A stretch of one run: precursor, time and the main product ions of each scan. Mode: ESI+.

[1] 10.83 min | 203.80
125.889:19 145.111:10 146.112:7 157.067:16 158.097:7 159.035:16 160.024:31 161.108:15 161.908:29 167.995:18 173.130:8 175.120:33 176.122:26 183.227:9 184.962:85 185.982:100 186.898:19 188.041:7

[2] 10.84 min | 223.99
130.056:9 149.008:8 149.995:6 164.049:11 165.020:23 166.102:7 177.133:7 178.024:16 179.025:8 179.963:8 181.066:14 181.978:12 182.892:11 195.081:13 196.047:8 205.087:65 206.055:100 207.012:13

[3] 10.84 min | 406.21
149.995:5 152.045:7 216.093:11 244.072:8 308.205:42 309.139:5 344.330:9 346.254:5 352.234:8 358.249:9 360.206:10 362.108:12 370.181:17 371.180:7 376.268:100 377.339:13 388.197:98 389.111:18

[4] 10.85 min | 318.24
199.069:4 221.009:9 229.140:46 235.225:4 241.222:7 258.125:4 272.080:17 273.081:9 274.229:11 275.185:5 282.097:6 283.132:6 288.184:5 289.093:14 290.065:7 300.124:100 301.109:28 309.067:3

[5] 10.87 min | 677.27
451.223:3 550.332:4 557.402:4 573.346:5 614.298:6 615.252:5 631.217:4 632.511:12 633.316:23 641.097:54 645.162:8 645.761:5 655.070:4 655.623:4 658.168:30 659.167:100 660.013:6 668.358:6

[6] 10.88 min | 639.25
553.430:5 575.874:4 576.380:4 577.192:9 579.330:4 585.385:5 594.441:8 595.236:15 596.149:5 602.980:13 603.827:10 607.217:5 620.354:18 621.147:100 622.093:30 622.874:6 629.861:7 631.007:10

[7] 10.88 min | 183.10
99.048:4 104.868:2 112.856:4 118.927:5 122.988:9 124.076:3 137.113:11 138.964:5 140.048:9 141.045:9 141.889:44 146.910:4 151.127:2 153.126:4 154.930:19 164.924:100 165.885:9 168.151:4

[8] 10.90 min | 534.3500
406.077:4 453.255:3 470.941:4 472.133:8 473.118:6 488.309:6 490.252:14 491.395:6 498.317:14 499.039:12 502.237:3 503.145:5 503.814:4 506.346:4 515.564:5 516.208:81 517.123:100 524.792:8

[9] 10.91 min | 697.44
353.046:2 415.273:2 442.381:3 486.035:3 573.981:2 617.151:4 635.373:4 636.015:2 651.221:4 652.146:2 653.220:3 654.089:2 661.052:7 662.088:6 678.551:2 679.209:53 680.229:100 687.612:2

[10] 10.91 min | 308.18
202.069:3 220.048:3 244.273:3 246.127:5 248.068:5 249.291:3 261.182:3 262.029:19 263.096:5 264.135:13 266.139:4 272.177:6 276.096:4 280.177:9 286.132:3 289.079:4 290.092:100 290.895:33

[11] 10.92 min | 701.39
495.420:4 570.376:5 596.249:3 611.406:3 619.188:5 620.969:5 639.393:8 641.082:5 648.359:4 657.229:24 664.840:11 665.454:6 666.002:6 669.190:6 682.358:4 683.141:100 684.119:20 691.618:7

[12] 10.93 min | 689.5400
378.257:5 523.847:4 599.140:4 611.712:5 616.931:5 617.530:4 627.267:9 628.173:6 640.790:6 645.259:14 646.183:10 653.157:16 654.301:12 657.017:6 658.126:5 670.609:7 671.163:100 672.141:35

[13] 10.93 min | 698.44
432.160:3 486.995:3 627.128:3 636.269:11 637.148:4 638.397:2 643.931:3 652.288:4 654.065:9 655.289:3 662.014:12 663.359:4 666.241:6 675.863:3 680.134:66 680.654:18 681.255:100 689.269:7

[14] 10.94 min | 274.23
113.957:54 114.917:29 147.086:4 161.111:9 182.105:11 183.129:22 214.110:29 215.071:100 225.212:6 228.125:7 230.187:3 238.099:6 239.047:3 242.058:3 244.108:4 246.079:6 256.058:53 257.075:19

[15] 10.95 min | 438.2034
242.122:5 259.186:2 260.194:9 261.222:1 340.243:22 341.238:3 358.190:2 376.260:100 377.219:13 378.164:2 392.068:2 394.231:3 402.197:2 403.103:2 408.203:2 419.208:4 420.155:16 421.053:4

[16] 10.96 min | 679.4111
309.169:5 415.129:4 591.102:7 599.314:5 615.263:4 617.338:4 618.109:5 633.330:8 634.266:8 635.255:25 636.065:7 643.029:21 644.253:9 647.080:4 660.372:10 661.170:100 662.243:31 669.878:8

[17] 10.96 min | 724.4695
353.041:7 485.071:4 591.112:7 626.395:4 635.293:4 662.021:9 671.248:6 679.161:100 680.289:12 684.816:5 688.234:9 689.124:12 692.301:4 701.870:4 702.752:4 706.149:82 707.159:16 715.957:4

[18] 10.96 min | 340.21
132.960:13 154.976:12 177.017:20 199.048:55 221.016:44 243.052:41 265.266:7 278.139:5 280.067:7 294.110:12 295.092:13 296.206:11 304.121:10 305.062:8 311.946:10 318.100:9 322.076:100 322.973:44

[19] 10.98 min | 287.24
85.932:2 124.982:12 142.000:100 205.082:2 214.101:12 225.213:1 231.102:2 241.059:3 242.096:1 243.209:3 245.254:1 250.970:2 255.072:1 256.154:2 258.942:2 269.072:20 270.132:6

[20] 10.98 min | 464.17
289.209:14 402.261:5 405.216:4 410.086:5 416.266:5 416.981:33 418.118:13 419.215:9 420.208:17 421.217:5 427.235:6 428.248:19 429.141:5 432.137:8 445.079:52 446.082:100 446.985:33 454.371:12

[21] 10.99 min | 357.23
198.947:3 285.175:5 296.312:4 297.264:3 298.143:4 300.017:4 311.156:12 312.101:4 313.129:8 314.266:4 315.054:3 321.016:10 322.315:4 325.227:5 329.136:6 338.225:8 339.072:100 340.127:55

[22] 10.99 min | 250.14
137.951:52 175.982:3 178.083:3 180.115:3 187.145:4 190.052:6 204.115:26 205.062:4 206.066:87 207.090:3 207.998:7 214.202:3 218.094:3 219.037:3 220.874:3 222.093:8 232.056:100 232.952:10

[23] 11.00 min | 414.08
185.995:5 208.119:8 226.105:16 240.182:2 268.170:80 286.142:29 336.057:8 354.008:12 368.117:6 369.245:4 370.162:6 378.069:7 379.023:6 382.101:3 386.354:2 395.259:14 396.047:100 397.172:12

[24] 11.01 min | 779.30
592.944:3 644.811:4 682.357:4 699.135:10 700.941:4 707.394:7 717.198:10 725.270:6 733.122:5 735.161:13 743.212:11 743.962:9 747.272:4 749.009:6 760.425:7 761.221:100 762.265:9 769.814:4

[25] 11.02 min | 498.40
208.109:15 272.218:4 424.378:7 436.235:8 438.112:4 445.097:4 452.180:4 452.982:4 453.500:13 454.182:11 455.235:7 462.168:11 463.048:15 466.229:10 480.163:100 481.124:47 482.365:5 489.849:5

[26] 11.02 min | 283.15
109.076:3 134.089:5 163.209:3 180.207:3 181.204:3 194.959:4 210.150:3 219.131:3 223.059:8 227.037:4 237.057:19 237.980:5 239.060:11 247.166:19 251.117:7 255.118:7 265.052:100 266.064:15

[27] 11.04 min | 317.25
114.984:4 115.967:20 130.019:6 155.987:6 157.979:100 160.011:10 225.117:4 251.065:9 257.149:43 258.161:17 271.048:7 273.047:7 274.138:3 281.246:4 287.158:9 289.204:3 299.069:46 300.013:9

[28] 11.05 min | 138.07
68.943:26 79.960:4 81.906:14 93.051:5 95.114:5 96.017:79 99.976:8 109.946:74 110.986:7 119.965:100 120.959:49

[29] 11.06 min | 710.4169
235.183:3 367.133:3 397.160:3 587.197:4 605.186:3 616.572:3 647.084:2 648.231:5 649.224:3 649.992:2 664.067:3 666.294:7 673.840:4 674.611:8 675.219:12 678.103:4 692.183:48 693.137:100

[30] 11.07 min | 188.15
83.876:6 109.973:3 125.916:17 128.078:9 129.055:3 130.955:5 132.042:6 140.100:4 141.823:20 145.944:15 147.096:3 159.986:30 161.075:3 166.934:3 167.836:7 169.992:100 171.004:88 173.103:5

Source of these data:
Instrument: 7T LTQ FT Ultra, Thermo Fisher Scientific
Study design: Dissolved organic matter in reef seawater was profiled to test how sponge metabolism changes its composition. Seawater entering (inhalant) and exiting (exhalent) two Caribbean sponge species was compared with off reef seawater.
Method: reverse phase LC, positive ESI, FT-ICR
Run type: pooled QC
Study: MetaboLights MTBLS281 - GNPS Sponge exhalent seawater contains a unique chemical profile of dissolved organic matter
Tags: Coral reef sea water
